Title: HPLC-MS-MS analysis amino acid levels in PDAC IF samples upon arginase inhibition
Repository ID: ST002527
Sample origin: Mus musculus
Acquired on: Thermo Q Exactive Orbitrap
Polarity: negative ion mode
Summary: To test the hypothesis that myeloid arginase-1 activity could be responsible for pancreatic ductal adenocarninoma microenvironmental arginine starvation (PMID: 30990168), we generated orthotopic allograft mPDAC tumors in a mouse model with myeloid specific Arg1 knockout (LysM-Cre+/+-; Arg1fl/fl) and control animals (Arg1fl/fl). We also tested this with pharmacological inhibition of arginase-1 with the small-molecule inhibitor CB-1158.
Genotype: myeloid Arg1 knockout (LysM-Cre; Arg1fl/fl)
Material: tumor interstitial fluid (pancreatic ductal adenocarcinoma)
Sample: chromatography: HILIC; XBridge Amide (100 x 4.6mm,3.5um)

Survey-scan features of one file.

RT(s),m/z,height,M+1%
362,200.0025,4.7e4,-
362,237.1245,4.6e4,-
362,357.1414,4.4e4,-
362,208.9042,2.7e4,-
363,111.0509,1.5e5,-
363,150.0561,8.7e4,-
363,377.2702,8.7e4,-
363,361.2025,6.6e4,-
363,319.2281,5.3e4,-
363,146.9856,4.0e4,-
363,255.2469,3.5e4,-
363,143.0544,3.2e4,-
363,210.9725,2.4e4,-
364,111.0153,4.9e5,-
364,110.9881,3.2e5,-
364,111.0620,1.9e5,-
364,309.2072,1.8e5,-
364,297.2072,1.8e5,-
364,111.0139,1.7e5,-
364,111.0127,1.2e5,-
364,161.0094,4.4e4,-
364,180.0418,2.3e4,-
366,112.0171,6.9e5,7
366,193.0231,4.3e5,-
366,101.0608,2.2e5,-
366,148.9937,1.5e5,-
366,273.0532,1.3e5,-
366,269.0092,1.2e5,-
366,261.0032,1.1e5,-
366,168.9787,9.9e4,-
366,184.9526,9.9e4,-
366,138.8754,8.3e4,-
366,245.0293,7.9e4,-
366,111.2619,5.6e4,-
366,326.1108,3.1e4,-
367,192.9442,4.4e5,-
367,190.9462,4.2e5,-
367,146.9967,4.0e5,-
367,135.0122,3.4e5,-
367,285.0365,3.3e5,14
367,208.9964,3.3e5,-
367,169.8498,2.2e5,-
367,167.8516,1.8e5,-
367,78.9215,1.1e5,-
367,371.2445,7.0e4,-
367,215.8248,6.9e4,-
367,171.8478,6.8e4,-
367,152.8514,6.1e4,-
367,136.8776,5.7e4,-
367,254.9223,5.7e4,-
367,216.9539,5.6e4,-
367,140.9865,5.4e4,-
367,270.7379,5.3e4,-
367,254.9461,5.2e4,-
367,110.7788,5.0e4,-
367,113.0357,4.4e4,-
367,176.8959,3.6e4,-
369,285.2070,2.7e5,16
369,329.1374,2.1e5,-
369,222.7649,1.8e5,-
369,255.9648,1.5e5,-
369,254.8822,1.3e5,-
369,253.9671,1.2e5,-
369,228.9539,1.1e5,-
369,305.0878,1.1e5,-
369,319.0050,9.1e4,-
369,213.8257,9.0e4,-
369,211.8272,8.8e4,-
369,78.9220,8.6e4,-
369,186.1137,7.4e4,-
369,254.9195,7.3e4,-
369,279.9461,6.2e4,-
369,182.8251,5.8e4,-
369,78.9382,5.0e4,-
369,61.0202,4.9e4,-
369,78.9003,4.5e4,-
369,162.9200,4.4e4,-
369,78.8936,4.0e4,-
369,174.9067,3.9e4,-
370,236.0929,3.7e5,-
370,295.1917,2.3e5,22
370,269.9618,2.3e5,-
370,263.0593,2.3e5,-
370,178.8154,1.7e5,-
370,224.7629,1.4e5,-
370,288.0640,1.3e5,-
370,285.1108,1.1e5,-
370,226.9560,1.1e5,-
370,242.1167,9.3e4,-
370,180.8131,9.0e4,-
370,220.7669,7.5e4,-
370,218.9518,5.8e4,-
370,218.0458,5.8e4,-
370,307.1915,5.2e4,-
370,138.0562,5.1e4,-
370,453.1691,5.0e4,-
370,160.9221,4.6e4,-
372,174.0562,1.4e5,-
372,286.0660,1.2e5,-
372,316.0193,1.1e5,-
